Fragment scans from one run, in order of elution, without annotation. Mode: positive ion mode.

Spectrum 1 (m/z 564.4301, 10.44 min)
193.083 = 0.07;
217.100 = 0.06;
281.295 = 0.34;
282.281 = 0.20;
283.282 = 0.09;
319.149 = 0.08;
328.885 = 0.08;
334.901 = 0.07;
345.180 = 0.07;
561.272 = 0.07;
561.336 = 0.07;
561.395 = 0.15;
561.526 = 0.51;
561.863 = 0.10;
562.334 = 0.09;
562.566 = 1.00;
562.648 = 0.08;
564.429 = 0.99

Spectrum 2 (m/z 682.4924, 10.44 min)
80.945 = 0.09;
95.084 = 0.17;
197.223 = 0.11;
221.096 = 0.09;
253.108 = 0.09;
294.977 = 0.09;
515.109 = 0.10;
555.138 = 0.12;
561.353 = 0.09;
612.003 = 0.11;
616.494 = 0.09;
657.428 = 0.10;
678.377 = 0.11;
680.373 = 0.11;
680.474 = 0.20;
680.800 = 0.15;
680.947 = 0.18;
682.492 = 1.00

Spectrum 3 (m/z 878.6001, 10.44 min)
217.108 = 0.38;
262.134 = 0.08;
311.298 = 0.14;
403.258 = 0.10;
427.216 = 0.09;
490.322 = 0.10;
542.282 = 0.10;
673.297 = 0.09;
780.039 = 0.09;
799.592 = 0.09;
812.539 = 0.10;
851.059 = 0.13;
856.474 = 0.10;
860.727 = 0.11;
875.610 = 0.17;
876.608 = 0.09;
876.799 = 0.09;
878.591 = 1.00

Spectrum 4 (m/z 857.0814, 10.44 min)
164.991 = 0.21;
280.097 = 0.21;
283.256 = 0.21;
309.294 = 0.23;
351.193 = 0.33;
392.741 = 0.21;
411.100 = 0.21;
758.545 = 0.21;
774.566 = 0.32;
853.464 = 0.32;
854.077 = 0.44;
854.333 = 0.26;
854.572 = 0.40;
854.907 = 0.27;
855.103 = 0.62;
855.345 = 0.23;
855.411 = 0.39;
857.073 = 1.00

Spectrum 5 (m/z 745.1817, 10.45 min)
99.092 = 0.05;
215.146 = 0.06;
262.192 = 0.05;
305.879 = 0.09;
306.208 = 0.05;
331.212 = 0.08;
447.312 = 0.05;
501.820 = 0.05;
564.915 = 0.05;
573.502 = 0.05;
719.343 = 0.05;
719.485 = 0.06;
731.678 = 0.05;
734.227 = 0.06;
742.846 = 0.06;
743.243 = 0.11;
743.544 = 0.06;
745.177 = 1.00

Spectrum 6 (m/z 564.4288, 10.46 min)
135.002 = 0.11;
162.909 = 0.07;
217.108 = 0.12;
281.076 = 0.06;
281.294 = 0.30;
282.286 = 0.28;
283.116 = 0.07;
283.283 = 0.11;
323.131 = 0.06;
325.172 = 0.09;
379.173 = 0.08;
553.904 = 0.07;
561.294 = 0.08;
561.387 = 0.10;
561.522 = 0.26;
562.391 = 0.08;
562.572 = 0.52;
564.427 = 1.00

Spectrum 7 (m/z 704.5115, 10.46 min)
87.042 = 0.09;
163.074 = 0.08;
204.151 = 0.12;
233.083 = 0.11;
299.296 = 0.08;
326.184 = 0.10;
426.986 = 0.09;
441.210 = 0.09;
531.424 = 0.10;
569.041 = 0.08;
642.870 = 0.09;
701.443 = 0.12;
701.489 = 0.26;
701.996 = 0.10;
702.462 = 0.22;
702.521 = 0.12;
702.967 = 0.11;
704.518 = 1.00

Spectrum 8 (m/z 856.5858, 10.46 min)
179.113 = 0.08;
325.175 = 0.07;
343.050 = 0.11;
384.732 = 0.09;
500.275 = 0.07;
599.351 = 0.08;
603.196 = 0.07;
772.023 = 0.07;
840.562 = 0.08;
840.919 = 0.08;
847.415 = 0.09;
852.547 = 0.09;
853.093 = 0.10;
853.761 = 0.07;
854.324 = 0.08;
854.596 = 0.09;
854.853 = 0.23;
856.578 = 1.00

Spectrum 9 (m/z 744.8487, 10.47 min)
175.134 = 0.07;
215.150 = 0.04;
279.184 = 0.05;
325.203 = 0.05;
363.913 = 0.05;
383.259 = 0.04;
636.453 = 0.04;
669.622 = 0.05;
683.508 = 0.04;
718.221 = 0.04;
737.500 = 0.06;
741.547 = 0.05;
742.172 = 0.05;
742.301 = 0.05;
742.505 = 0.09;
742.996 = 0.05;
743.182 = 0.04;
744.845 = 1.00

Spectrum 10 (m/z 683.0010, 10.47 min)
133.085 = 0.11;
177.042 = 0.13;
197.136 = 0.15;
285.200 = 0.15;
286.976 = 0.13;
301.074 = 0.12;
349.010 = 0.11;
495.271 = 0.11;
495.842 = 0.11;
607.372 = 0.13;
662.632 = 0.13;
679.429 = 0.15;
679.801 = 0.13;
679.974 = 0.16;
680.477 = 0.21;
680.738 = 0.27;
681.007 = 0.13;
682.994 = 1.00

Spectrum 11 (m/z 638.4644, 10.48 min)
77.968 = 0.07;
80.952 = 0.08;
113.133 = 0.06;
134.070 = 0.06;
285.278 = 0.05;
311.012 = 0.06;
341.261 = 0.06;
365.193 = 0.05;
383.009 = 0.08;
385.180 = 0.06;
390.883 = 0.06;
394.881 = 0.06;
572.882 = 0.05;
635.394 = 0.08;
635.471 = 0.07;
636.370 = 0.05;
636.467 = 0.12;
638.466 = 1.00

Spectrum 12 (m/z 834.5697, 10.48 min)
117.094 = 0.14;
167.131 = 0.08;
264.860 = 0.11;
309.223 = 0.08;
331.202 = 0.08;
368.920 = 0.09;
419.035 = 0.11;
429.290 = 0.09;
800.064 = 0.10;
830.359 = 0.14;
831.056 = 0.21;
831.099 = 0.11;
831.300 = 0.09;
831.622 = 0.14;
831.690 = 0.08;
832.079 = 0.10;
832.617 = 0.13;
834.561 = 1.00

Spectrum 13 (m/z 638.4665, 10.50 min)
218.899 = 0.05;
220.112 = 0.04;
281.131 = 0.05;
283.141 = 0.04;
285.135 = 0.04;
285.275 = 0.05;
295.154 = 0.04;
307.121 = 0.04;
357.768 = 0.05;
400.175 = 0.04;
469.023 = 0.04;
482.302 = 0.04;
522.939 = 0.05;
590.856 = 0.05;
635.769 = 0.04;
636.476 = 0.05;
636.918 = 0.05;
638.467 = 1.00

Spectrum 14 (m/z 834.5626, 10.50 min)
85.105 = 0.08;
149.136 = 0.08;
173.076 = 0.15;
227.235 = 0.07;
293.160 = 0.08;
311.326 = 0.08;
330.208 = 0.07;
358.234 = 0.13;
408.258 = 0.08;
503.315 = 0.08;
644.767 = 0.07;
726.184 = 0.08;
830.573 = 0.18;
831.549 = 0.08;
832.012 = 0.08;
832.201 = 0.08;
832.558 = 0.10;
834.570 = 1.00
